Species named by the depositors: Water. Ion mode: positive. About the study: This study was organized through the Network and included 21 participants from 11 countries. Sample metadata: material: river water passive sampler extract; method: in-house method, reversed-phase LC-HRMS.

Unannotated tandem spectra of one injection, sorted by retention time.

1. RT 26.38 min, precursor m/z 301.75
107.0848:999 119.0821:927 297.1905:916 299.1954:884 157.1006:847 133.0975:808 121.0990:783 105.0692:782 119.0851:778 171.1109:757

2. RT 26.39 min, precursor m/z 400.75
121.0990:999 119.0836:932 159.1130:856 159.1165:809 109.0975:775 133.0975:738 109.1004:719 173.1295:711 145.0989:708 381.2410:699

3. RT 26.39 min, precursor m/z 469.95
236.1461:999 437.2658:847 121.0990:843 451.2618:819 443.2603:764 455.2700:739 236.1504:716 439.2408:696 465.2845:675 439.2820:672

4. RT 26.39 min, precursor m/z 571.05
546.3754:999 547.3768:289 567.2616:265 184.0721:262 547.3833:261 547.3702:250 546.3984:232 547.3636:223 542.3204:204 567.2750:202

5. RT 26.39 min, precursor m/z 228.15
119.0836:999 105.0663:976 91.0536:846 143.0835:821 129.0664:699 157.0971:676 131.0838:638 93.0687:610 133.0975:586 133.1007:576

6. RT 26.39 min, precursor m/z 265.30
157.0989:999 105.0677:987 143.0801:979 119.0821:939 145.0990:902 143.0835:833 131.0822:800 107.0819:795 119.0852:780 159.1166:715

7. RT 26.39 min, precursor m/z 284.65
131.0838:999 105.0663:713 119.0806:682 119.0836:659 133.0975:653 105.0706:619 171.1146:608 145.0990:580 183.1153:580 157.0989:575

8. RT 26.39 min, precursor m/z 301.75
119.0821:999 145.0973:902 105.0663:877 107.0819:836 199.1455:763 119.0852:762 297.1833:700 157.1006:677 169.0968:675 105.0706:669

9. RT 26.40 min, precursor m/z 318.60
315.1905:999 157.0989:791 315.1980:758 145.0973:706 121.0990:650 131.0822:629 169.0968:598 183.1115:596 109.0990:590 313.1749:582

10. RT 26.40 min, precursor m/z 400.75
121.0990:999 133.0991:784 381.2384:772 119.0821:766 119.0852:731 109.0975:712 109.1005:708 159.1148:694 385.1297:692 183.1134:687

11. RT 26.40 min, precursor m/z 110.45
57.9337:999 71.9284:629 72.9368:564 58.0641:437 55.9327:351 62.9277:328 59.9285:313 81.9367:209 77.0358:203 91.0522:160

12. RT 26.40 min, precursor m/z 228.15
105.0677:999 119.0836:993 143.0818:691 91.0522:685 145.1006:658 107.0833:652 129.0680:640 133.1007:619 131.0838:619 131.0806:569

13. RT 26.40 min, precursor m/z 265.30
105.0692:999 157.0989:865 145.0990:784 119.0836:774 133.0991:774 159.1148:709 143.0818:701 157.0953:697 171.1109:676 131.0838:622

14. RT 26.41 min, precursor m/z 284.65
145.0973:999 119.0852:894 105.0663:870 107.0833:834 157.0971:786 159.1130:746 133.0975:743 143.0818:665 121.0975:657 91.0509:646

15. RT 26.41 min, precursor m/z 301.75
145.0973:999 119.0836:989 131.0822:939 157.0989:895 299.1931:776 145.1006:775 299.2003:772 169.0968:729 147.1132:716 95.0853:695

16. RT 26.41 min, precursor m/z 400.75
133.0975:999 121.1021:949 119.0821:916 135.0775:863 107.0819:844 121.0990:830 107.0862:777 135.1134:771 159.1148:758 95.0853:755

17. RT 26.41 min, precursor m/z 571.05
546.3788:999 547.3802:289 184.0721:209 547.3638:176 184.0683:156 542.3271:150 542.3205:145 547.3999:112 567.2651:88 104.1072:88

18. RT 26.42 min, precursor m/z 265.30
145.0973:999 143.0818:953 157.0972:859 119.0837:841 105.0664:838 131.0839:804 157.1025:787 159.1166:754 105.0692:732 133.1008:726

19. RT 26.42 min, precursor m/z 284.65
157.0989:999 119.0837:950 105.0678:805 133.0992:658 145.0973:588 107.0819:559 109.0976:525 217.1559:516 169.1006:511 145.1007:506

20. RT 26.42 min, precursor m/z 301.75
145.0973:999 145.1024:806 131.0807:715 119.0837:704 157.0989:699 105.0678:697 133.0959:696 171.1147:634 121.1006:630 159.1184:625

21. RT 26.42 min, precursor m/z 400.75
133.0992:999 121.0991:966 159.1149:949 107.0834:933 121.0960:788 383.2202:755 119.0837:749 379.2238:744 173.1315:740 105.0678:739

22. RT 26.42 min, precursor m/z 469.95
236.1484:999 451.2473:739 236.1527:736 445.2551:729 453.2596:702 467.2796:635 439.2382:632 451.2383:604 451.2860:600 145.0973:584

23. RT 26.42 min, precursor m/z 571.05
546.3759:999 547.3804:273 547.3903:190 542.3176:166 184.0684:128 567.2453:97 547.3542:88 567.2520:86 567.2587:68 542.3306:66

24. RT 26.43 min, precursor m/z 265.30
145.0990:999 119.0852:763 143.0835:763 131.0839:736 119.0822:721 157.1025:677 133.0992:649 157.0989:632 109.1005:624 105.0678:618

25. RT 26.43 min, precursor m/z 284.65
119.0822:999 119.0852:993 107.0834:825 105.0692:798 217.1579:738 131.0823:709 133.0992:707 129.0681:653 145.1007:651 105.0664:631

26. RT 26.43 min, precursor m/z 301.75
145.0973:999 157.0989:913 183.1135:834 105.0649:815 131.0823:798 133.0976:771 119.0852:766 119.0822:752 133.1024:714 299.2005:710

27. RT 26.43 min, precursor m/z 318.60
315.1907:999 157.0989:890 107.0834:790 119.0837:790 313.1750:773 105.0692:639 81.0685:621 131.0823:617 171.1165:598 121.1006:594

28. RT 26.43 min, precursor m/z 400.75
119.0837:999 159.1131:746 107.0834:673 133.0976:635 147.1133:632 105.0678:615 145.1007:606 107.0863:561 133.1008:555 175.1100:541

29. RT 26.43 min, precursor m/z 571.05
546.3759:999 547.3772:301 547.3837:292 184.0703:198 184.0741:165 542.3176:148 547.3608:144 522.3781:136 104.1059:133 522.3685:120

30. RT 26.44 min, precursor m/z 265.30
145.0991:999 143.0819:885 159.1132:839 157.0990:813 119.0823:798 119.0853:797 105.0679:743 155.0837:652 133.0993:634 143.0853:608

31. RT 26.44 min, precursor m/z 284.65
119.0838:999 145.0991:931 171.1130:785 107.0835:725 159.1167:706 131.0840:690 143.0853:664 105.0707:660 91.0550:649 143.0819:644

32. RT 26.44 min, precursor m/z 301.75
214.0433:999 215.0468:913 214.0392:736 299.1983:626 107.0864:610 157.0973:580 157.1008:564 121.1007:559 95.0827:550 119.0838:550

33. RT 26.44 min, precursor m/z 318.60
315.2008:999 315.1934:811 105.0693:613 159.1114:539 171.1148:524 145.0991:482 133.0993:480 119.0838:444 81.0673:436 119.0807:434

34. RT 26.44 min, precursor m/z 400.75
159.1132:999 109.0991:813 147.1134:812 121.0976:738 107.0835:696 133.1009:696 81.0686:692 119.0838:667 109.1021:664 381.2361:660

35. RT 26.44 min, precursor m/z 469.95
109.0991:999 453.2658:978 441.2681:977 453.2568:927 441.2534:894 457.2288:894 453.2359:879 145.0991:878 437.2224:874 236.1464:869

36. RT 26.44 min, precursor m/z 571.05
546.3795:999 546.3696:965 522.3784:361 547.3808:343 547.3743:329 522.3720:309 547.3677:303 522.3848:260 184.0704:246 184.0742:202

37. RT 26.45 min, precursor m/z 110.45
57.9337:999 72.9357:622 71.9285:580 58.0642:394 55.9338:380 62.9278:324 59.9296:295 77.0371:189 81.9368:165 91.0537:144

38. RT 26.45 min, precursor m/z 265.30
131.0824:999 133.0977:981 145.0991:909 105.0693:892 157.0973:876 119.0853:867 133.1009:859 143.0819:835 143.0853:802 145.0957:752

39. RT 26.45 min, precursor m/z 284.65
157.0973:999 143.0819:826 169.0970:815 145.0974:782 119.0823:753 159.1150:739 121.0976:733 105.0664:716 171.1166:698 157.1008:645

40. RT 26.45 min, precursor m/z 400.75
133.0977:999 121.0976:840 157.0973:839 133.1025:749 107.0820:741 159.1132:727 121.1007:716 105.0679:713 119.0823:687 147.1134:660

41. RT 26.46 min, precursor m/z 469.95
457.2348:999 465.2549:999 455.2646:988 443.2551:972 459.2573:953 467.2799:926 439.2415:924 457.2227:916 109.0991:893 459.2332:885

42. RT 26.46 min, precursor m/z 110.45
57.9337:999 72.9357:624 71.9272:547 58.0641:425 55.9327:392 62.9277:327 59.9285:295 77.0371:195 81.9367:154 59.0719:132

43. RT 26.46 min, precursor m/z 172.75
105.0678:999 91.0536:923 129.0665:702 119.0822:614 115.0509:613 128.0588:575 77.0371:550 128.0620:502 141.0671:488 72.9357:456

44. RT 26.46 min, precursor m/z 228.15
119.0837:999 105.0692:962 214.0411:770 214.0370:691 143.0852:648 91.0523:626 131.0823:602 157.1007:560 157.0972:558 133.0975:549

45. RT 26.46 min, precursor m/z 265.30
157.0972:999 145.0990:775 105.0678:739 143.0835:720 119.0837:657 107.0834:645 131.0823:640 157.1024:588 171.1128:578 133.0992:511

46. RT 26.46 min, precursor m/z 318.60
315.1881:999 315.1931:743 105.0663:723 133.0992:720 95.0826:645 313.1800:611 107.0834:607 171.1128:599 119.0806:584 313.1725:580

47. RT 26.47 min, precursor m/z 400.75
107.0848:999 121.1006:936 157.0972:921 119.0837:893 109.1005:822 133.0975:818 107.0819:815 121.0960:782 145.0973:756 173.1296:731

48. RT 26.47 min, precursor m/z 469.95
236.1462:999 435.2545:981 107.0834:799 451.2830:756 441.2589:747 107.0863:744 445.2283:732 439.2499:659 467.2765:638 459.2750:629

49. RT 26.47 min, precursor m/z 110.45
57.9337:999 71.9284:583 72.9357:565 58.0641:399 55.9338:364 59.9296:311 62.9277:290 81.9354:162 77.0371:160 59.0719:116

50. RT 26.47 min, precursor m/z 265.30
105.0678:999 119.0852:972 157.1007:861 159.1131:845 157.0972:837 145.1007:828 131.0839:781 133.1008:769 143.0801:737 171.1128:731

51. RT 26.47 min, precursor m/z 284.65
214.0411:999 105.0678:944 119.0822:836 131.0823:622 133.0975:573 215.0446:563 214.0329:550 278.0132:525 107.0834:518 183.1154:511

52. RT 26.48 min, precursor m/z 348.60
310.3417:999 310.3466:801 107.0834:392 133.0992:353 121.1006:346 159.1148:328 119.0822:316 109.1005:301 145.0990:282 105.0678:273

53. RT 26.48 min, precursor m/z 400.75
133.0992:999 107.0834:849 145.0990:789 159.1148:776 159.1113:769 147.1150:741 119.0852:734 119.0822:719 107.0805:707 161.1294:697

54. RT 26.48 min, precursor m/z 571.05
522.3812:999 522.3748:993 546.3757:469 523.3828:405 523.3732:374 555.2917:324 547.3804:292 527.2537:288 529.2252:286 541.3011:283

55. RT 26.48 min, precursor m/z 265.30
119.0822:999 157.0989:980 105.0692:859 131.0823:822 105.0663:785 107.0834:764 159.1149:761 133.0992:757 143.0818:740 171.1165:724

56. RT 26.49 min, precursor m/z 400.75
133.0992:999 119.0837:974 145.0990:823 395.2126:811 109.0990:796 147.1133:727 121.0991:709 159.1149:707 173.0927:684 107.0834:673

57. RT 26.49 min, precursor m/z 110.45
57.9337:999 71.9284:649 72.9357:471 58.0641:401 55.9338:337 59.9296:321 62.9277:290 77.0371:172 81.9354:147 91.0523:132

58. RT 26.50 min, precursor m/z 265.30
98.0222:999 157.1007:838 105.0678:774 143.0818:752 119.0822:739 107.0834:719 133.0992:686 131.0839:677 145.1007:675 174.0526:671

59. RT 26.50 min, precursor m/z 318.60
157.1007:999 107.0834:939 143.0835:846 313.1800:844 119.0806:802 133.0959:784 105.0678:758 159.1149:741 138.9921:725 233.0348:721

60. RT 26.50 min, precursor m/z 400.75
157.0972:999 159.1149:897 119.0837:859 109.1005:857 105.0692:823 121.0975:788 133.0975:762 107.0834:758 145.1007:753 109.0976:748

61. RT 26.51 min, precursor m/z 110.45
57.9337:999 72.9356:573 71.9272:519 58.0641:439 62.9277:387 55.9338:370 59.9295:315 77.0370:221 81.9367:173 59.0719:151

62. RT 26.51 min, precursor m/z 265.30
119.0836:999 105.0677:965 98.0222:865 145.0989:817 157.0989:814 143.0834:814 81.0685:742 133.0991:735 159.1148:679 131.0806:672

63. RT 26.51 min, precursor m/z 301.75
214.0390:999 215.0466:879 217.0461:263 216.0379:253 250.0153:88 157.0989:78 145.0973:63 252.0127:63 105.0677:59 119.0836:54

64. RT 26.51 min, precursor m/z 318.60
233.0347:999 315.1955:877 233.0283:865 138.9937:737 138.9904:734 145.1006:726 95.0826:623 119.0806:623 315.1905:617 105.0677:609

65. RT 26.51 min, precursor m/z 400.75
119.0836:999 145.0973:916 121.0975:847 121.1006:778 133.0991:765 159.1148:690 95.0839:686 387.2292:680 109.1005:664 379.2290:638

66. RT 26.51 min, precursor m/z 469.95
236.1461:999 439.2733:360 159.1130:355 437.2835:334 467.2459:334 439.3086:325 451.2411:319 109.1005:318 441.2587:316 455.2581:311

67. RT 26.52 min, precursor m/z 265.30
98.0222:999 145.0989:700 143.0818:652 133.0991:617 119.0836:614 105.0692:601 105.0663:581 157.0953:562 107.0833:540 157.0989:539

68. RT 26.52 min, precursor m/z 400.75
119.0836:999 119.0806:877 107.0819:835 159.1148:800 145.0973:797 121.0990:755 147.1132:702 145.1006:680 121.0959:634 157.1024:628

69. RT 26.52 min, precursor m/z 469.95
236.1461:999 109.0975:402 121.0990:374 441.2322:366 451.2739:366 439.2792:356 449.2630:348 457.2882:347 459.2207:343 443.2102:341

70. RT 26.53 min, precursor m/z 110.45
57.9337:999 71.9285:595 72.9357:577 58.0641:343 55.9338:333 59.9296:322 62.9277:292 77.0371:217 91.0523:147 81.9367:146

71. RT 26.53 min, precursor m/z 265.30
119.0837:999 98.0222:924 157.0990:903 131.0839:837 145.0973:836 143.0835:833 105.0678:750 159.1167:744 183.1173:669 107.0834:643

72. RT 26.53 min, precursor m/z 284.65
214.0370:999 119.0822:686 105.0678:679 107.0834:663 159.1131:641 119.0852:609 145.0990:609 143.0835:600 55.0168:594 157.0972:593

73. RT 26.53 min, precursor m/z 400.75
119.0837:999 121.1006:833 159.1131:823 133.1008:791 159.1167:787 171.1147:786 379.2265:781 107.0819:762 147.1150:747 107.0848:719

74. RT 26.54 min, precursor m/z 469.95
236.1463:999 453.2297:398 441.2560:372 439.2471:354 461.2599:336 439.2883:335 467.2705:314 451.2711:311 455.2523:309 451.2801:303

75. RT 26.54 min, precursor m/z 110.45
57.9337:999 71.9285:562 72.9357:480 58.0641:421 55.9338:371 59.9296:371 62.9277:311 59.0719:195 77.0383:181 81.9354:160

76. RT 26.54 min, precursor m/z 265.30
145.0990:999 98.0222:903 143.0835:873 105.0678:872 119.0837:847 157.1007:815 155.0836:643 131.0839:633 129.0665:610 107.0848:591

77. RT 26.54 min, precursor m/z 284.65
119.0837:999 159.1149:950 214.0370:795 214.0411:755 145.0990:751 55.0178:750 107.0819:687 91.0523:679 95.0840:647 105.0664:645

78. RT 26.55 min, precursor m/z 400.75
119.0852:999 157.0990:955 159.1113:917 107.0834:909 107.0863:909 159.1149:909 109.0991:907 171.1147:875 133.0992:861 121.1022:848

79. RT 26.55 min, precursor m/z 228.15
105.0678:999 119.0821:873 214.0390:831 214.0431:720 91.0536:696 157.0971:632 129.0680:621 143.0818:621 155.0836:594 142.0743:587

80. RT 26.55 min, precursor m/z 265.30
107.0848:999 105.0678:967 119.0821:888 157.0971:851 143.0851:841 131.0823:821 129.0680:804 145.0973:799 145.1007:792 159.1148:753

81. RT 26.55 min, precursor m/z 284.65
145.0990:999 157.1006:824 95.0853:789 119.0852:781 107.0848:679 121.1006:660 105.0678:658 169.0987:658 107.0819:639 143.0851:628

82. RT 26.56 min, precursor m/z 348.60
310.3416:999 310.3466:920 310.3515:764 133.0991:659 121.0991:651 159.1148:650 145.0990:545 107.0833:513 119.0852:500 131.0823:493

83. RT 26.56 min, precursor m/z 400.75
121.0991:999 107.0819:865 133.0959:859 145.0973:819 119.0852:816 375.1909:727 119.0821:708 159.1148:701 383.2476:693 159.1201:684

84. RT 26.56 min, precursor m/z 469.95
439.2440:999 236.1505:991 236.1462:973 453.2624:955 447.2419:833 467.2673:833 461.2356:766 437.2690:761 109.0975:745 121.0991:741

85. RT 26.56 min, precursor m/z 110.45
57.9347:999 71.9284:624 72.9368:603 58.0641:488 59.9296:374 62.9277:362 55.9327:351 77.0370:190 59.0719:161 81.9354:160

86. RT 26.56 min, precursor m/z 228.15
119.0837:999 105.0692:946 91.0522:711 145.0990:652 133.0635:650 157.1006:635 157.0971:595 131.0839:570 107.0833:561 129.0680:553

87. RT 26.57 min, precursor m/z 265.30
119.0837:999 157.0989:798 105.0692:736 131.0823:571 169.1005:556 145.0956:530 143.0835:518 157.0936:501 98.0208:488 155.0836:478

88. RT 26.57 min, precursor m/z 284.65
119.0837:999 105.0678:928 145.0990:904 119.0806:899 159.1148:810 55.0168:762 81.0672:709 133.0991:704 133.1024:700 131.0823:692

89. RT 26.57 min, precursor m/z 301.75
214.0410:999 215.0466:948 215.0507:914 70.0395:911 214.0349:878 215.0404:730 70.0372:718 119.0837:689 105.0663:626 297.1810:598

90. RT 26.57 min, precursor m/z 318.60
233.0326:999 138.9921:894 138.9888:558 138.9954:514 107.0819:463 157.0954:435 121.0991:402 157.0989:399 133.0975:387 105.0663:382

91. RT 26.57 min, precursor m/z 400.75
109.0990:999 145.0973:945 107.0833:909 121.0991:827 147.1132:782 157.0989:768 159.1166:752 173.1315:752 109.1020:721 133.0975:704

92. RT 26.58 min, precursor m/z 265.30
157.0971:999 145.0990:865 98.0208:816 105.0663:812 119.0837:765 105.0692:756 95.0840:750 171.1128:713 107.0848:708 98.0236:677

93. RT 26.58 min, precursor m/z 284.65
119.0837:999 145.0990:844 143.0835:820 157.0954:744 121.0975:725 95.0840:719 131.0807:705 109.0961:686 159.1130:686 105.0663:639

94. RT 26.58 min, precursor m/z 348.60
310.3466:999 310.3416:996 310.3515:809 107.0848:622 157.0971:574 159.1130:559 119.0837:540 121.0975:533 95.0853:513 131.0823:507

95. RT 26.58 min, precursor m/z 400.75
109.0990:999 133.0991:819 121.0990:763 119.0837:760 197.1318:741 145.0990:716 147.1115:667 107.0848:657 105.0678:656 135.1135:637

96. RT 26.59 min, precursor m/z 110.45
57.9337:999 71.9284:654 72.9368:530 58.0641:462 62.9277:384 55.9327:337 59.9285:327 81.9367:226 77.0370:201 59.0719:165

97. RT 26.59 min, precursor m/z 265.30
105.0678:999 143.0835:898 119.0837:759 145.0990:733 157.1006:715 157.0954:714 131.0823:660 159.1166:619 131.0855:553 171.1146:538

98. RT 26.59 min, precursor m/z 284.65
119.0837:999 107.0833:965 133.0991:874 131.0823:867 105.0678:811 157.0989:803 121.0990:792 183.1115:703 159.1113:659 55.0168:620

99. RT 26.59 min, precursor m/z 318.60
70.0395:999 121.0990:767 131.0839:693 145.0990:609 313.1824:590 233.0348:559 157.1024:534 119.0852:532 105.0692:527 119.0821:523

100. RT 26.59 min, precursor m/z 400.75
121.0975:999 159.1148:994 145.0990:945 107.0819:898 119.0837:855 147.1132:826 131.0855:792 121.1006:751 133.1008:730 157.1006:720
